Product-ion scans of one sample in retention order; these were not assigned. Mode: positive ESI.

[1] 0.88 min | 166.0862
83.049 76
84.961 37
120.079 909
121.085 134
124.085 44
149.054 66
166.086 999

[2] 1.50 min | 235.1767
86.096 118
217.057 41
235.181 999

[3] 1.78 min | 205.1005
97.062 33
132.079 67
146.059 52
160.105 35
163.002 46
170.066 52
188.070 999
189.073 163
205.099 217

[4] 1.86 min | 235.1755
86.094 999
87.103 161
118.082 253
125.031 333
153.089 218

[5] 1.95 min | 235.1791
86.096 208
235.181 999

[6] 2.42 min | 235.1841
86.095 999
146.960 126
185.121 160
191.103 160
216.964 103

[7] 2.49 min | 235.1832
86.095 141
136.003 18
194.979 14
217.112 17
235.182 999

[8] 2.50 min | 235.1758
86.098 999
87.097 165
109.103 152
207.051 121
228.965 131

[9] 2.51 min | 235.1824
86.097 148
87.101 34
192.944 24
223.110 23
235.181 999

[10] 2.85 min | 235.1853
86.094 136
125.096 59
143.107 37
192.949 16
209.114 41
210.960 44
217.148 31
231.984 24
235.181 999

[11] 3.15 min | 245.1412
97.105 129
111.041 212
171.105 717
189.115 494
227.136 999

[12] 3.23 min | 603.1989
186.039 42
207.085 82
237.022 65
255.110 83
265.122 112
266.096 65
267.011 71
295.754 34
331.111 89
349.024 80
367.198 75
386.235 40
441.128 65
441.165 152
442.086 54
448.093 69
499.292 55
545.197 57
595.959 45
603.199 999

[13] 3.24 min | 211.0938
152.005 168
191.065 145
193.121 112
211.097 999

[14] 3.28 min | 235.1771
86.096 999
201.094 217
213.016 203
230.000 163
231.928 158

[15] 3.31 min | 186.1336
107.053 183
113.019 163
145.117 43
145.927 186
163.114 999
164.120 173
172.902 166
179.979 163
181.126 443

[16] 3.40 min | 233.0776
86.098 60
149.941 81
192.944 77
206.982 58
215.040 66
233.077 999

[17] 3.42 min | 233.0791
86.096 101
205.009 27
233.079 999

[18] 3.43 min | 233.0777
229.985 33
233.080 999

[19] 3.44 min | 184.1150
83.086 77
156.146 167
157.144 90
159.974 69
161.056 24
161.098 282
161.123 34
163.113 180
165.167 99
179.112 54
184.115 999

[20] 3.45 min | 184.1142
97.971 237
133.961 127
141.958 113
143.089 108
156.108 160
156.140 138
161.099 450
163.110 458
179.110 110
184.118 999

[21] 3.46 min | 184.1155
78.003 109
115.056 55
156.139 132
157.138 183
159.072 111
159.972 180
161.099 519
162.109 71
163.114 124
165.104 78
178.944 86
179.107 176
184.114 999

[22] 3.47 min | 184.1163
113.961 104
131.972 54
141.957 120
157.137 135
159.972 453
161.101 241
179.106 133
184.114 999

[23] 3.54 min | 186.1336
83.087 224
84.960 339
125.984 254
127.091 292
145.100 241
163.004 106
163.115 999
163.921 123
169.086 178
180.107 241
181.131 398
181.950 254

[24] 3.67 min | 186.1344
114.969 129
127.092 73
143.961 118
145.106 286
163.057 120
163.115 790
165.119 91
177.028 55
181.018 109
181.123 550
182.127 75
186.131 999

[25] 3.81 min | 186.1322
127.033 49
127.099 93
132.976 59
139.082 64
145.105 179
146.106 83
163.113 999
164.116 52
168.128 104
169.078 66
181.002 47
181.128 154
184.118 41
186.129 656

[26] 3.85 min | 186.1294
119.050 87
122.066 76
127.091 98
128.099 64
145.107 45
146.107 73
162.005 53
163.115 999
163.935 39
164.117 138
181.124 392
186.132 790

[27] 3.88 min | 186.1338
75.027 107
107.057 108
123.080 103
125.035 73
125.983 66
127.095 103
145.104 94
145.927 69
163.060 56
163.116 999
163.945 77
164.114 91
169.127 137
181.123 203
182.126 76

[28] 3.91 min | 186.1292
77.009 60
80.024 32
94.040 78
99.061 43
108.050 39
121.069 83
127.091 116
128.028 43
139.107 56
145.100 75
161.107 49
162.012 47
163.115 999
164.115 261
177.019 69
181.123 169
181.949 45
186.129 780

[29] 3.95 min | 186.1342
79.024 78
127.092 230
140.989 60
145.101 174
163.040 28
163.114 684
163.958 62
181.130 169
182.122 72
186.132 999

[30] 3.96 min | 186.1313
83.081 44
84.958 47
93.035 71
95.019 31
99.060 34
99.972 37
121.070 59
127.096 46
139.076 37
162.867 35
163.115 999
164.108 54
164.125 55
181.125 556
186.130 564

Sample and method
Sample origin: Homo sapiens
Instrument: maXis
Preparation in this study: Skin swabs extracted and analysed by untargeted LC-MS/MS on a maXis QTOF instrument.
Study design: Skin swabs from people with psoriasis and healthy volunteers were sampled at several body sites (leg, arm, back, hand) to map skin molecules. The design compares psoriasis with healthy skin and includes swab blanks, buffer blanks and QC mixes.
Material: skin swab
Clinical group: healthy
Title: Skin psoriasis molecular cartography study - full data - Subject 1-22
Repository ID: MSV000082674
